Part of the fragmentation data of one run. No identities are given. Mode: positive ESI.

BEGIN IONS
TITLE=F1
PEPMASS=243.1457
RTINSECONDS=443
213.1363 100
228.1627 90
186.1133 87
229.1636 37
201.1341 32
171.0921 28
187.1186 27
200.1282 27
214.1443 23
185.1054 21
END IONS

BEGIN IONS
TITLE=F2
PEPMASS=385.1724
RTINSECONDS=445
259.1297 100
219.0978 44
218.1258 32
213.1198 24
178.0951 20
327.2265 19
260.1324 19
355.2218 15
235.1276 15
179.0995 13
END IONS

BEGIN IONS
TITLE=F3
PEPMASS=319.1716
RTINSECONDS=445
317.2036 100
243.1830 44
207.1446 34
231.1687 33
241.9371 32
299.1601 32
171.1199 31
189.1290 28
317.1109 28
277.2085 27
END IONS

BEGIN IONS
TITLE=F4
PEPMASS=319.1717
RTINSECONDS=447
317.2050 100
301.2530 24
174.1159 16
188.1536 16
105.0640 15
111.0786 15
215.1796 14
243.1856 13
121.0637 13
133.0919 13
END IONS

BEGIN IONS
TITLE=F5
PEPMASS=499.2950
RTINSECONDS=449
497.3592 100
226.9519 21
497.3011 21
479.3420 19
497.2336 19
362.9297 17
480.3565 16
425.3002 16
185.1364 16
361.2312 15
END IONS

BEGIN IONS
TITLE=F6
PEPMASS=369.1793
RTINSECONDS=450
367.2214 100
277.1824 20
311.2380 20
367.0637 17
271.2549 15
287.1656 15
285.2805 15
132.0898 14
147.0860 14
172.1210 14
END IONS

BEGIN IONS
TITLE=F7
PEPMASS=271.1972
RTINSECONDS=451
159.1158 100
135.1162 60
161.1314 55
173.1307 50
147.1156 49
105.0672 45
187.1457 43
177.1590 42
119.0834 39
165.1627 38
END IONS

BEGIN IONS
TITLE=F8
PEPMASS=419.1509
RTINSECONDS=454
343.2265 100
209.1138 91
363.0099 62
166.1358 57
347.2574 57
181.1054 53
216.9225 52
191.1512 51
417.2950 49
115.0752 47
END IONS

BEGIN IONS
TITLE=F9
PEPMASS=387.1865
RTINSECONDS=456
327.2249 100
221.1107 85
311.2363 64
167.0675 50
369.2397 43
235.1308 38
309.2191 36
385.2378 30
243.1672 30
236.1417 28
END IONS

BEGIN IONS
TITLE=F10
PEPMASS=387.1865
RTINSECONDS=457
221.1149 100
327.2268 61
301.1788 57
219.0978 49
309.2182 37
259.1659 28
385.2347 28
181.0842 18
272.1437 17
93.0949 16
END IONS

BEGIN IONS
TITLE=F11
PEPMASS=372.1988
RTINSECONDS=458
369.2339 100
140.0675 90
145.1162 87
370.2501 87
308.2067 84
107.0826 78
181.9527 76
329.2764 73
162.9711 70
153.0576 69
END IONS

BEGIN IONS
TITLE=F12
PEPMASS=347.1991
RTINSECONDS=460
287.2308 100
193.0817 76
199.0412 67
345.2247 62
163.1134 58
171.1180 57
329.2464 56
332.2693 56
145.0923 54
185.1310 54
END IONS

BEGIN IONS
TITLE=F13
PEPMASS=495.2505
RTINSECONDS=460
441.2194 100
440.2150 71
366.1387 67
263.1599 50
275.1227 49
367.1487 49
352.2193 46
233.0755 40
307.1869 38
353.2230 38
END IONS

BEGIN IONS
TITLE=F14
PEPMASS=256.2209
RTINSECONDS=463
236.0100 100
111.1121 96
134.9969 96
154.9612 96
247.1489 94
107.9655 88
114.0870 84
141.0203 82
155.1347 82
213.8854 82
END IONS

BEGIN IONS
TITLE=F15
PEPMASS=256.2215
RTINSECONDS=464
67.0139 100
116.1065 88
215.1535 84
111.1165 78
238.1550 78
158.0056 76
185.0444 75
239.1486 71
102.0894 69
137.1208 68
END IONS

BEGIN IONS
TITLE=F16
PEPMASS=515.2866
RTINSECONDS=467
513.3486 100
483.3430 36
512.3475 21
275.1650 20
399.2834 19
498.3531 17
413.2516 14
488.6817 14
226.9492 13
350.8708 13
END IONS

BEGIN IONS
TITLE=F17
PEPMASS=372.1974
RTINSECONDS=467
369.2373 100
370.2393 99
369.3156 93
181.0840 81
260.1628 81
119.0839 75
299.2737 70
165.1167 64
229.1523 61
337.2672 61
END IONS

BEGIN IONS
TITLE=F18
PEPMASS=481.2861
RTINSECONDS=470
479.3012 100
479.3439 75
479.2416 58
271.2509 53
433.2846 51
347.2619 49
266.1248 48
298.1670 44
110.9718 43
276.1468 42
END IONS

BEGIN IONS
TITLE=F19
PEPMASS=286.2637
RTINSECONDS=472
182.1088 100
117.8520 94
284.1631 92
279.9160 87
204.9802 85
190.1682 81
271.2030 81
147.1152 79
152.1485 79
267.2169 79
END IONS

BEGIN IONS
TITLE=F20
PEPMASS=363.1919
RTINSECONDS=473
275.1618 100
345.2384 16
346.2471 15
276.1641 15
247.1650 8
274.1521 7
234.1593 7
245.1498 7
263.1603 6
322.2727 6
END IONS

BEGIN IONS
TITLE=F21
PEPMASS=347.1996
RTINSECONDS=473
345.2359 100
301.2180 57
187.1545 40
171.0084 39
171.0995 38
329.2568 36
135.0805 34
189.1295 34
165.0941 34
157.0991 31
END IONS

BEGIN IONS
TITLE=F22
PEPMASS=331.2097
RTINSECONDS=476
285.2212 100
267.2072 66
225.1638 65
129.0666 48
197.1371 46
283.2037 44
183.1131 38
286.2269 37
268.2118 36
239.2305 35
END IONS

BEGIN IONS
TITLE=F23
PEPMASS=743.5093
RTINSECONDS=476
380.3131 100
116.0708 59
226.9489 47
403.2462 36
103.0525 32
223.1232 30
334.3148 29
372.2607 29
415.2895 29
557.2814 29
END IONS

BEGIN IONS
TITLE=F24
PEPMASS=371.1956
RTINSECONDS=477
369.2386 100
309.2156 27
313.1736 14
191.1350 4
310.2200 4
314.1852 4
111.1165 3
108.0815 3
131.0786 3
219.1028 3
END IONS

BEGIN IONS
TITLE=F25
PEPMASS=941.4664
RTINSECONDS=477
522.3786 100
685.3837 91
492.8658 90
780.5438 77
779.5441 72
378.2274 71
481.8362 70
500.3683 61
581.8170 61
756.8285 61
END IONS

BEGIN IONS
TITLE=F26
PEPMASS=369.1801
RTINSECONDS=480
311.2311 100
369.1851 18
312.2322 18
367.2270 12
276.8842 9
121.0155 9
153.1338 8
293.6861 8
189.1620 7
301.1459 7
END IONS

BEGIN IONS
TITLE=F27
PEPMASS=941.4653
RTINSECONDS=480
659.3650 100
226.9499 65
603.7901 48
288.9147 43
685.3808 42
314.2794 40
523.3152 39
351.1729 38
645.2345 37
145.0443 35
END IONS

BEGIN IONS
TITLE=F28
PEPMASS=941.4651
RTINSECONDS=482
685.3702 100
686.3676 46
660.3408 32
659.3575 28
628.8629 26
577.5124 25
578.5428 24
345.2546 23
642.7704 23
333.9540 21
END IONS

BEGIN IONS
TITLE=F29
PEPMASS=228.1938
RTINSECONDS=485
145.9269 100
211.0609 99
141.9578 60
64.9115 52
128.9470 49
116.9743 48
100.9307 43
142.0597 43
186.9538 43
186.1042 42
END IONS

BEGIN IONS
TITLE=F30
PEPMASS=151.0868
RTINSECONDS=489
135.1023 100
134.0958 38
136.1068 32
120.0816 21
133.1128 16
135.9421 16
106.0648 15
107.0868 15
121.0880 15
104.0506 14
END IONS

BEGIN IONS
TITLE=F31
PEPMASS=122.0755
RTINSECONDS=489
107.0702 100
108.0814 49
106.0660 49
104.0082 26
103.9554 24
120.0805 23
92.0515 21
105.0701 19
END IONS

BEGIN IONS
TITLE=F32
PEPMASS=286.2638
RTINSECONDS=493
284.2932 100
284.3205 77
256.1572 48
284.2347 48
121.1019 45
268.2971 45
284.0987 44
186.1366 42
265.1613 40
270.0894 40
END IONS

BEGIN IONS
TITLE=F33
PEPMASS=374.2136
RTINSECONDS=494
371.2536 100
372.2631 62
371.1595 44
129.0667 41
299.2134 40
372.3372 39
266.0563 37
321.0564 36
312.2263 34
175.1071 33
END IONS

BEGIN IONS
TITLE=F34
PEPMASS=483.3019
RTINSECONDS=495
481.2601 100
235.1287 31
479.7908 29
481.3706 29
480.3598 25
139.0731 22
379.2842 20
346.2422 19
345.2400 19
147.1125 18
END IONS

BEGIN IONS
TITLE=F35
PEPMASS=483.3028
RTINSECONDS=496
481.3635 100
481.2609 36
480.2962 17
158.9648 15
403.2409 14
404.2458 14
481.1982 12
177.1059 11
185.1362 11
235.1734 11
END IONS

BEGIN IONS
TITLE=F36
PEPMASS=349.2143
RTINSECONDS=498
347.2519 100
303.2318 53
331.2569 45
131.0819 36
161.1322 26
235.1727 25
147.1189 24
332.2626 20
105.0702 19
141.0701 18
END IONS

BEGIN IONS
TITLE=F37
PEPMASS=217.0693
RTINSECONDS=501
151.1436 100
109.1007 89
105.0707 87
169.1207 87
197.1537 87
187.1262 85
119.0906 80
173.1329 80
124.1172 78
133.0668 76
END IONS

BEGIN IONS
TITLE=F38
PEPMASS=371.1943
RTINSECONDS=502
369.2418 100
327.2261 14
311.2391 11
365.2389 11
369.2967 10
315.1558 9
232.1751 9
325.3320 9
369.1940 9
117.0198 8
END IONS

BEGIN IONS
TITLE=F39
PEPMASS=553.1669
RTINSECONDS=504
551.3469 100
483.3821 52
419.1833 40
241.1617 37
113.0948 34
350.9017 32
487.2766 32
131.0730 31
484.3732 30
201.0565 29
END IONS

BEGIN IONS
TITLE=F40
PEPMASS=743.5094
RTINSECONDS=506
380.3134 100
381.3157 34
401.2872 20
439.3864 20
395.2485 19
379.2837 16
229.1978 15
369.3023 15
401.2382 15
251.9584 15
END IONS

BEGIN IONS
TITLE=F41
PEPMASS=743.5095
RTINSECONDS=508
380.3150 100
369.2376 59
247.2383 48
173.0803 47
181.0814 45
398.2474 42
405.2706 42
741.6198 42
117.0732 41
285.1057 40
END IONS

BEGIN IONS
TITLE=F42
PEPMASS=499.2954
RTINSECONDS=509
467.3468 100
481.3643 54
468.3534 34
347.2533 32
482.3689 21
397.2707 20
497.3628 18
441.3329 16
415.2791 15
330.2501 14
END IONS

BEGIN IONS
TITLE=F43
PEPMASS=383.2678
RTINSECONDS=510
165.1259 100
161.1304 43
109.1004 40
176.1543 28
383.2731 27
119.0886 24
175.1507 23
201.1580 22
269.2698 22
160.1237 20
END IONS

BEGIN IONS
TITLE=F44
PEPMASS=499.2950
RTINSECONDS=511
467.3502 100
481.3599 59
497.3567 58
347.2588 37
468.3523 34
329.2424 30
441.3373 27
175.1102 26
482.3680 24
415.2778 23
END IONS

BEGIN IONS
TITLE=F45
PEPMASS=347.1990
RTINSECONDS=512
345.2388 100
303.2303 10
113.0567 7
188.1523 7
299.2023 6
189.1365 6
331.2658 6
171.1412 6
244.2148 6
285.2214 6
END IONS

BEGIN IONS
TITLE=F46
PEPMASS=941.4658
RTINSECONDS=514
659.3569 100
685.3806 91
686.3777 49
339.2863 47
523.3176 36
466.5299 32
780.5641 25
499.3404 24
348.0952 23
406.1686 23
END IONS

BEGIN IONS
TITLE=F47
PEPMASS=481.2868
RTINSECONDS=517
479.3457 100
351.1709 71
442.3741 49
463.3525 41
107.0849 37
148.1181 37
338.1900 37
424.3744 36
196.1747 34
406.3542 34
END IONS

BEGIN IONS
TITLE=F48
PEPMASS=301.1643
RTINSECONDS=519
215.1806 100
299.1729 64
283.1503 58
121.1009 50
216.1877 50
220.9294 50
258.1961 50
285.2804 50
258.2793 50
257.1421 49
END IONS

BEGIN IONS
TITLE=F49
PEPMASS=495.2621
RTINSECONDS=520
381.2739 100
369.2393 74
481.3615 47
301.1768 42
355.2556 39
395.2889 36
288.9215 33
429.3343 30
382.2768 29
399.2752 28
END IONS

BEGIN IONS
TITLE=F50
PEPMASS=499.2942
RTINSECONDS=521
497.3592 100
381.2749 48
369.2360 41
481.3607 31
165.0855 31
355.2578 30
263.1637 21
301.1769 20
345.2382 19
356.2641 19
END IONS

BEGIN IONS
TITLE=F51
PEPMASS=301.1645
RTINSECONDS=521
299.3395 100
193.1040 95
270.1942 81
259.2813 79
189.0417 75
283.1773 75
256.2624 74
279.0905 74
172.0975 72
115.0519 68
END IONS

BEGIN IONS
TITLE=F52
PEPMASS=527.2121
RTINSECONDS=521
439.2049 100
440.2125 44
480.2804 30
525.2850 27
232.0707 18
481.2846 16
383.1432 12
272.1372 12
219.0616 10
441.2326 10
END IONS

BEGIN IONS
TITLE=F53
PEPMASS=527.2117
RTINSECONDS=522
439.2072 100
440.2119 55
480.2823 41
525.2851 39
219.0590 17
383.1426 15
263.1206 11
423.2072 10
524.5875 10
205.0366 8
END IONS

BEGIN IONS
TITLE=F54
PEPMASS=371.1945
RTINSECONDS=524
369.2437 100
369.3273 93
306.9123 78
369.1806 77
302.2120 64
123.1195 62
200.1432 59
288.8643 56
353.2072 53
368.7716 51
END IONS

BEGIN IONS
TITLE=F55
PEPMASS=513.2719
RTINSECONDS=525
381.2750 100
301.1759 47
437.2997 27
369.2375 24
382.2773 23
455.3094 21
423.2820 14
438.3041 13
355.2599 11
395.2915 10
END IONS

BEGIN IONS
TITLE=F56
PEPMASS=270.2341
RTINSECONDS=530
215.1852 100
201.1800 98
208.9584 98
212.0155 93
158.9596 91
198.9539 85
119.0827 84
165.1243 84
134.9969 82
133.0987 80
END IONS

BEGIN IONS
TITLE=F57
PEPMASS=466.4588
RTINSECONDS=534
463.2809 100
463.7752 96
242.2808 59
214.1246 52
464.7560 44
119.0799 44
434.2766 43
129.9931 42
204.1747 42
121.1025 41
END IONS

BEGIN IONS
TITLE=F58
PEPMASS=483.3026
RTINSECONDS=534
481.3635 100
481.2603 35
239.1634 12
313.2156 11
404.2266 10
406.2126 10
399.2971 10
226.9504 10
408.3093 9
448.3837 9
END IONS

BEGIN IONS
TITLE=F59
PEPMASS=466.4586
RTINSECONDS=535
464.2868 100
463.3057 59
135.1176 55
362.9226 53
463.3548 53
265.9595 44
237.1063 39
95.0889 37
237.1522 37
464.3572 36
END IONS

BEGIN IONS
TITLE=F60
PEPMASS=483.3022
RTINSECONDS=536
481.3649 100
481.2628 49
175.1575 17
319.1454 17
480.3377 14
273.1407 13
350.3167 13
261.1369 13
328.2055 13
480.4400 12
END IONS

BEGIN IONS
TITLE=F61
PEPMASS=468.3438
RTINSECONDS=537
466.5334 100
135.1173 2
293.1856 2
265.9756 2
235.2501 2
END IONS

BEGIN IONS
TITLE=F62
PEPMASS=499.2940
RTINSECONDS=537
497.3592 100
465.3220 36
481.3630 30
226.9504 20
373.2599 20
361.2742 19
345.2062 18
344.2688 16
276.2163 15
496.3543 13
END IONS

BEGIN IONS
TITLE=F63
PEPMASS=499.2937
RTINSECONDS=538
497.3570 100
226.9503 33
481.3598 28
413.2966 21
496.3432 18
482.3697 12
397.2859 11
496.8763 10
241.0905 10
362.9253 10
END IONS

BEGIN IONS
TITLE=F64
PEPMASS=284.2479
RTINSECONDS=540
243.1337 100
268.2974 76
236.9559 73
247.2424 72
146.1152 71
153.1241 69
183.9902 69
242.2502 69
282.2841 69
125.9795 68
END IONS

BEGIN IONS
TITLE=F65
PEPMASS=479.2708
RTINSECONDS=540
441.2970 100
477.3280 80
275.2056 74
339.1706 65
349.2296 65
341.1817 64
349.2854 64
121.0989 63
477.2331 61
351.6657 59
END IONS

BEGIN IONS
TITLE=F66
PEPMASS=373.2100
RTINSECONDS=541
121.0990 100
371.2522 85
135.0851 59
269.1881 56
317.7747 52
371.1541 48
315.2675 45
153.0554 42
316.2585 42
217.1839 41
END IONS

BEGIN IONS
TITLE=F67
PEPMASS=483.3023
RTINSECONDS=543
481.3629 100
481.2670 13
273.1538 4
480.3521 4
340.1958 3
157.1065 3
339.1964 3
327.2003 3
480.2728 3
303.1282 3
END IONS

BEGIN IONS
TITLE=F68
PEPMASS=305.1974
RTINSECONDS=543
241.1938 100
175.1485 85
133.0978 83
121.1022 82
259.2025 82
149.1281 73
159.1162 63
163.1468 58
119.0849 52
177.1618 52
END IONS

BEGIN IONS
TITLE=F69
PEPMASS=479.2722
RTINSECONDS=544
477.3310 100
425.3716 87
361.3015 74
282.0801 68
447.0864 67
347.1689 65
315.2362 61
433.3105 59
195.0777 58
218.2553 58
END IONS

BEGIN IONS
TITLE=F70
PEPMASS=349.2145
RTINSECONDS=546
305.2454 100
137.0974 31
149.0241 29
333.2762 23
347.2630 20
177.0901 18
301.2221 16
249.1835 15
315.2856 15
135.0780 15
END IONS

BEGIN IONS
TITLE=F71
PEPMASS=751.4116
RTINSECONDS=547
709.3782 100
710.3856 49
711.3760 42
523.3222 30
481.3600 22
712.3828 21
392.3296 14
684.4376 14
495.2892 13
577.5314 12
END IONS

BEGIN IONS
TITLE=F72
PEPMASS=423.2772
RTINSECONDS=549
235.1325 100
421.2341 88
343.2998 66
273.2281 65
384.1906 62
421.2950 59
123.1129 58
227.2020 58
231.2125 58
111.1144 55
END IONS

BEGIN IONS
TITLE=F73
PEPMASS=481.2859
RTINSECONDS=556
479.3507 100
411.2214 26
281.8099 24
149.0206 23
211.0957 22
255.2986 22
441.2981 22
149.0959 21
189.1323 21
232.1263 21
END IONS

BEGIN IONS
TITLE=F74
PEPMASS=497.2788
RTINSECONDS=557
381.2733 100
439.3142 61
226.9531 49
413.2967 34
355.2581 30
395.2890 22
423.2841 21
414.3039 20
382.2831 18
440.3148 17
END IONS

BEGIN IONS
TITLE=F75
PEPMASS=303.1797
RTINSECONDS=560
301.1251 100
188.8778 36
284.1863 34
301.2189 30
241.1676 29
109.1017 28
133.1013 28
174.0269 27
279.0508 26
225.1792 24
END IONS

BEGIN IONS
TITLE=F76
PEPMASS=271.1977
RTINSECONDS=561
159.1144 100
187.1457 76
160.1152 32
133.1013 30
201.1618 30
216.1763 26
175.1481 25
145.0998 25
173.1364 22
144.0923 21
END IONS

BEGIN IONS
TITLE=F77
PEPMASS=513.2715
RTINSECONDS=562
381.2769 100
510.5602 39
382.2780 37
379.2571 33
455.3116 23
511.3359 22
511.5621 15
439.3151 13
380.2643 12
464.2645 11
END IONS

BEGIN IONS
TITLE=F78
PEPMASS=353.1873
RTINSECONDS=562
109.0976 100
243.0569 100
162.1392 98
161.1286 96
177.1645 78
351.1859 74
227.0423 71
271.0857 70
241.0612 67
242.0634 62
END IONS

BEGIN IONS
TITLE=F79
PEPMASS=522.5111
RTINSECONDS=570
184.8849 100
353.2386 91
449.2990 74
503.3194 74
166.0875 71
317.9024 70
339.2259 66
151.0068 65
162.0100 62
207.0421 62
END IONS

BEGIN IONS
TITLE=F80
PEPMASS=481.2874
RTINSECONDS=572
479.3477 100
463.3534 78
329.2428 35
381.2729 28
449.3386 25
397.2681 20
464.3612 17
329.2075 16
423.3204 15
330.2496 13
END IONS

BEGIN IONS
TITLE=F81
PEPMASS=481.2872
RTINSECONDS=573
479.3480 100
463.3524 92
449.3371 41
464.3578 37
381.2747 36
329.2058 34
398.2717 28
329.2418 22
311.1970 18
424.3239 17
END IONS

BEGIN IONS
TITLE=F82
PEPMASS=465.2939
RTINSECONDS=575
463.2870 100
463.7793 61
463.3636 59
385.2315 34
328.3351 25
371.4361 23
210.9251 22
318.0407 22
155.1432 22
329.2407 22
END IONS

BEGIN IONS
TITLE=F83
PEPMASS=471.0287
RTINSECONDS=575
172.1134 100
116.0516 43
469.2930 41
265.9676 29
286.0323 25
173.1167 23
468.5398 23
467.5342 20
469.3861 19
288.0344 18
END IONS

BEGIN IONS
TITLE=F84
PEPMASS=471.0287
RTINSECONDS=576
172.1141 100
469.3007 56
116.0510 45
468.5391 27
469.4841 26
286.0335 25
467.5321 24
300.9875 20
427.3093 19
123.0444 18
END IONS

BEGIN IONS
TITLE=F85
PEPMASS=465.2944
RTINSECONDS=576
463.2931 100
463.3416 65
329.2405 51
465.2911 41
330.2486 39
213.0573 37
456.1014 32
427.3792 31
460.1600 30
283.1707 30
END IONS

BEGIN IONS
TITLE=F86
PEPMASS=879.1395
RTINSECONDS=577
471.1030 100
473.1008 66
472.1052 24
474.1031 24
172.1148 15
475.0945 13
875.5388 5
286.0338 5
227.9568 4
103.0931 4
END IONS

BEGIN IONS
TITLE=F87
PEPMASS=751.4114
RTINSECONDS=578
709.3788 100
711.3782 62
710.3810 41
693.3487 21
712.3760 16
158.9611 14
226.9492 14
469.2821 12
294.9345 12
523.3253 11
END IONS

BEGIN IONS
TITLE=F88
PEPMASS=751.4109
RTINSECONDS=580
709.3758 100
711.3759 47
710.3803 39
712.3818 38
469.2686 11
447.2850 10
430.9192 9
441.2904 8
184.8871 8
495.2779 7
END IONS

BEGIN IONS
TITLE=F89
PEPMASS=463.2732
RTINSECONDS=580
463.2798 100
275.1579 68
460.3294 55
294.1567 45
195.1414 41
423.3241 38
393.2045 36
439.8412 34
207.1790 33
346.2422 33
END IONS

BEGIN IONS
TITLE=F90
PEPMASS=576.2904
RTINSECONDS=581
573.3164 100
439.2500 96
574.4072 78
158.9639 66
303.9117 60
573.9056 59
451.2027 58
226.9564 55
574.3257 55
133.0853 55
END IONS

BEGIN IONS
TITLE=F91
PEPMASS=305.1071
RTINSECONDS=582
109.0986 100
261.2214 76
177.1591 71
211.1766 67
151.1083 60
209.1497 58
230.0603 57
285.1430 57
177.1247 56
131.0797 55
END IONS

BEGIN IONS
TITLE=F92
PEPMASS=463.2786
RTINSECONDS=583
461.3336 100
348.2674 77
258.2221 70
176.1516 69
201.1607 68
345.2255 66
415.1849 66
170.0963 65
313.1873 62
199.1508 61
END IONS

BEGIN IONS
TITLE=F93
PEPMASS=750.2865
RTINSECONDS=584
709.3787 100
711.3714 51
710.3813 43
712.3782 21
226.9506 10
748.7626 8
247.2125 6
257.0975 6
289.1245 6
338.7124 6
END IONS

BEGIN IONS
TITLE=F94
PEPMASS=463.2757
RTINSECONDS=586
463.2745 100
275.1588 29
460.3232 23
158.9698 19
378.2348 19
215.1066 17
297.1746 17
195.1305 16
346.2523 16
202.1777 16
END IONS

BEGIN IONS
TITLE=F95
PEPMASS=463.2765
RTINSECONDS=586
275.1605 100
460.3264 72
232.2108 49
234.1585 41
424.1314 41
346.2537 36
461.3316 34
450.5513 31
168.0728 30
175.1045 30
END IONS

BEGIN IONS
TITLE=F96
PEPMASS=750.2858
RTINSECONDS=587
709.3766 100
710.3791 86
711.3767 63
712.3816 33
684.4374 18
311.2603 15
694.3442 14
223.1294 14
683.4238 12
693.3448 11
END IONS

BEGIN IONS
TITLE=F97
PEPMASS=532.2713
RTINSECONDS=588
521.8644 100
463.3499 81
530.4227 78
529.3810 67
530.3283 63
529.8284 59
465.3657 58
282.2911 55
529.2869 53
184.8795 50
END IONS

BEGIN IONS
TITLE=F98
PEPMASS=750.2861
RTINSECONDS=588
709.3799 100
711.3765 58
710.3835 36
712.3741 34
693.3421 11
695.3473 9
431.1269 8
683.4030 8
713.3776 7
226.9470 7
END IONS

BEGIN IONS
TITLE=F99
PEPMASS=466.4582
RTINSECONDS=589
463.7740 100
463.8071 82
242.2818 66
463.3016 63
464.3497 59
464.2917 48
250.1586 46
347.7296 43
103.0750 42
264.9352 42
END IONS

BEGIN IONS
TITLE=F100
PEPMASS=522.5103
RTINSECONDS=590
520.5555 100
520.3284 96
320.8825 66
485.2935 66
405.8366 59
304.9708 58
363.3019 57
449.1469 57
480.2745 57
519.8312 57
END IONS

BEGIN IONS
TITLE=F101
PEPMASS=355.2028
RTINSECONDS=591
295.2378 100
296.2402 14
187.0575 14
355.2052 8
288.9282 7
265.1455 7
161.1399 6
247.1745 6
277.1429 6
353.2598 6
END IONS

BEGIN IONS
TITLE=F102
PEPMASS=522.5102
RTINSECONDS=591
503.2880 100
486.2842 75
270.3286 74
297.1578 74
479.3283 71
505.2988 71
519.8535 69
235.1371 67
184.8860 66
380.2735 63
END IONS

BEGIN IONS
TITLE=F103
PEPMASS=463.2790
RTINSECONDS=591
461.3395 100
393.2037 32
159.1206 25
221.1931 25
344.3094 25
110.0390 24
217.1018 24
436.9510 24
150.1424 23
94.0690 21
END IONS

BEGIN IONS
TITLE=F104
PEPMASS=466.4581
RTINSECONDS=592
463.3481 100
329.2416 40
463.3092 39
265.9723 36
443.2398 36
135.0041 31
282.1438 31
266.9629 29
342.2080 29
242.2821 27
END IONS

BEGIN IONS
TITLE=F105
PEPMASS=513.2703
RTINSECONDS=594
257.2459 100
229.2153 50
258.2490 26
230.2177 10
247.2285 6
510.5618 6
259.2556 5
511.5628 5
381.2740 4
145.1236 3
END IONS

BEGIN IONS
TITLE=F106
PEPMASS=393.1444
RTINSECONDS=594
119.0168 100
382.3014 89
345.2604 87
391.0735 82
265.9690 80
329.2411 80
313.1555 76
190.9672 74
272.0717 72
351.1436 70
END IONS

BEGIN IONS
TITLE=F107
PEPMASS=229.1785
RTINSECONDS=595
103.0712 100
117.0858 70
187.1682 57
107.0825 54
162.0476 49
187.1275 48
137.1299 46
111.1166 44
115.9606 44
227.1561 42
END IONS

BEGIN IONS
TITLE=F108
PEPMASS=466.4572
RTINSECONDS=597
411.2497 100
464.2946 58
464.3591 45
463.3481 45
463.7730 37
242.2832 36
226.9497 35
283.1701 34
463.2223 33
412.2549 32
END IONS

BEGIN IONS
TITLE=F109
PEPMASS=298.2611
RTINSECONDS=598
118.8649 100
229.2153 90
258.2494 75
247.2212 72
185.8898 70
283.1740 69
281.2453 66
227.9854 64
296.2151 64
257.2827 62
END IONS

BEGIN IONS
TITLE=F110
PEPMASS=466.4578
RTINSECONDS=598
464.3564 100
463.2693 74
411.2452 70
464.3094 49
129.9839 48
265.9570 48
126.8968 38
214.2525 37
418.2717 37
449.8211 37
END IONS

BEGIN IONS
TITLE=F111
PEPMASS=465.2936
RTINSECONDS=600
463.3523 100
463.7710 7
462.3373 6
183.0041 6
312.9694 5
326.2045 5
175.1102 5
395.2799 5
398.2308 5
463.1798 4
END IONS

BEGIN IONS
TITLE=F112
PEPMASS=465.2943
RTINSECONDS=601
463.3528 100
463.2967 8
465.2953 8
329.2372 7
462.3379 6
231.1330 5
379.3429 3
226.9654 3
397.1768 3
167.0840 3
END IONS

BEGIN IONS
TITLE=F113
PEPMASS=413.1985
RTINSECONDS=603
411.4774 100
410.4671 82
371.1576 55
411.3390 32
109.0663 28
411.2655 28
301.1356 28
141.1245 27
408.6669 27
411.0920 27
END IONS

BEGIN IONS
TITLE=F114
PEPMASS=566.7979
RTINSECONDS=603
283.2615 100
226.9543 29
237.2188 25
219.2100 25
362.9242 23
167.1430 14
220.2125 13
430.9110 11
284.2620 10
158.9642 10
END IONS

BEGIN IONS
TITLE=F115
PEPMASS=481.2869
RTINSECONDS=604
463.3523 100
449.3380 71
329.2429 57
423.3199 53
464.3594 48
479.3482 42
450.3402 28
397.2723 24
311.1981 19
465.3623 19
END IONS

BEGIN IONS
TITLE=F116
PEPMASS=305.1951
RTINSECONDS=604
126.8858 100
215.1770 98
197.0952 96
263.0502 96
303.0694 96
269.2567 94
303.1975 94
240.1337 81
303.1267 77
END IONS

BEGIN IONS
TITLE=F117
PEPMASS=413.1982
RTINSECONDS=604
410.4693 100
301.1396 54
411.4698 35
144.1091 32
301.2155 30
109.0664 29
98.0688 28
231.0777 28
276.9774 28
134.0995 26
END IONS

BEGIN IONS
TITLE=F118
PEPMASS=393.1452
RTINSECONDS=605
149.0217 100
167.0340 54
391.2727 40
309.1091 31
391.3122 26
391.1604 24
293.0800 24
254.2061 23
325.0500 23
331.2621 21
END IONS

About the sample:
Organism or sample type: Cyanobacteria
MS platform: maXis
Preparation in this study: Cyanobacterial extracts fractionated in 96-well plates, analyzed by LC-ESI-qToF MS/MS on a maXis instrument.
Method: LC-ESI-qToF MS/MS, maXis
Data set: Cyanobacteria
Repository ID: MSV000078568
